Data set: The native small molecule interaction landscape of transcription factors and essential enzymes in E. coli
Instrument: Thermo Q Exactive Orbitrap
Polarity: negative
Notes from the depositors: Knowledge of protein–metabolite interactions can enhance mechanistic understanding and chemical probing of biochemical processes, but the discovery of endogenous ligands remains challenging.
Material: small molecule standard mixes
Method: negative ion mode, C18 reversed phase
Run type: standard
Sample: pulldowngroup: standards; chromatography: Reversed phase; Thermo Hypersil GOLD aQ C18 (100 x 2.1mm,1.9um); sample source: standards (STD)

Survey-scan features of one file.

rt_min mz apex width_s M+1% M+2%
4.11 501.128 3.2e5 7 33 -
4.11 408.181 2.7e5 5 - -
4.11 239.128 2.3e5 5 - -
4.11 475.131 2.2e5 7 31 -
4.11 489.147 2.1e5 7 - -
4.11 192.114 1.9e5 5 - -
4.11 402.006 1.9e5 4 - -
4.11 489.110 1.7e5 8 - -
4.11 195.138 1.6e5 5 - -
4.11 361.150 1.6e5 5 - -
4.11 473.133 1.3e5 7 - -
4.11 619.068 1.3e5 7 - -
4.13 293.175 4.4e6 5 19 -
4.13 221.154 2.0e6 5 15 -
4.13 236.105 1.6e6 5 13 -
4.13 220.146 4.2e5 5 - -
4.13 240.139 3.8e5 8 25 -
4.13 423.133 3.4e5 5 - -
4.13 351.107 2.3e5 29 - -
4.13 377.127 2.3e5 5 - -
4.13 491.108 1.6e5 6 - -
4.14 352.073 2.3e7 4 17 4
4.14 388.050 4.8e5 5 - -
4.14 283.191 3.1e5 7 - -
4.14 466.053 2.1e5 4 - -
4.14 390.047 1.8e5 4 - -
4.14 480.943 1.6e5 5 - -
4.14 345.071 1.4e5 5 - -
4.16 273.065 2.3e6 5 11 -
4.16 259.086 8.8e5 6 11 -
4.16 257.088 6.4e5 5 - -
4.16 403.023 6.3e5 5 - -
4.16 375.028 5.5e5 5 - -
4.16 387.046 4.0e5 5 - -
4.16 245.070 3.8e5 5 - -
4.16 359.050 2.9e5 5 - -
4.16 347.033 2.3e5 5 - -
4.16 435.132 2.3e5 6 - -
4.16 229.092 1.8e5 5 - -
4.16 361.049 1.7e5 5 - -
4.16 389.043 1.6e5 5 - -
4.16 373.066 1.6e5 5 - -
4.16 489.008 1.4e5 4 - -
4.16 245.107 1.3e5 5 - -
4.17 331.130 1.8e5 6 - -
4.19 513.128 1.1e6 7 22 -
4.19 383.171 7.2e5 6 25 -
4.19 497.151 6.8e5 6 30 99
4.19 283.155 5.8e5 7 15 -
4.19 453.144 5.1e5 7 24 -
4.19 367.107 4.5e5 7 17 -
4.19 265.144 3.7e5 6 - -
4.19 643.086 2.4e5 7 29 -
4.19 627.109 1.8e5 8 37 -
4.19 599.114 1.3e5 6 - -
4.21 321.113 4.0e5 6 20 -
4.21 583.101 2.3e5 8 - -
4.21 437.166 1.6e5 6 35 -
4.24 339.199 3.4e6 13 21 5
4.24 239.067 1.4e5 9 - -
4.25 272.165 2.9e5 6 - -
4.27 250.019 5.4e6 8 15 67
4.27 214.042 3.5e5 8 - -
4.27 240.139 3.5e5 5 18 -
4.27 423.967 2.0e5 8 - -
4.27 377.961 1.5e5 7 - -
4.27 425.963 1.4e5 7 - -
4.28 294.009 2.9e6 8 16 68
4.28 254.013 5.8e5 8 15 -
4.28 298.003 2.9e5 8 - -
4.28 470.097 1.3e5 6 - -
4.28 194.081 1.3e5 5 - -
4.28 216.039 1.3e5 7 - -
4.30 286.144 4.7e7 6 19 2
4.30 242.154 9.9e6 6 16 1
4.30 212.144 3.6e6 6 15 -
4.30 416.102 2.6e6 6 19 3
4.30 370.097 1.5e6 6 21 -
4.30 400.124 1.1e6 6 27 13
4.30 484.076 7.0e5 6 33 24
4.30 546.060 6.5e5 6 20 -
4.30 500.054 6.2e5 6 22 -
4.30 530.082 4.3e5 6 37 -
4.30 354.119 3.7e5 6 27 93
4.30 472.059 2.4e5 6 - -
4.30 196.826 2.2e5 6 - -
4.30 500.125 2.2e5 6 - -
4.30 514.104 1.8e5 6 47 -
4.30 354.132 1.6e5 6 - -
4.30 378.917 1.6e5 128 - -
4.30 342.102 1.5e5 7 - -
4.30 456.082 1.4e5 6 - -
4.31 262.939 1.1e6 151 5 -
4.31 422.106 1.4e5 6 - -
4.33 653.301 3.5e5 10 38 -
4.35 316.155 6.1e5 8 - -
4.35 298.065 5.0e5 6 - -
4.35 268.055 4.1e5 5 - -
4.35 307.077 3.6e5 6 - -
4.35 253.031 1.5e5 4 - -
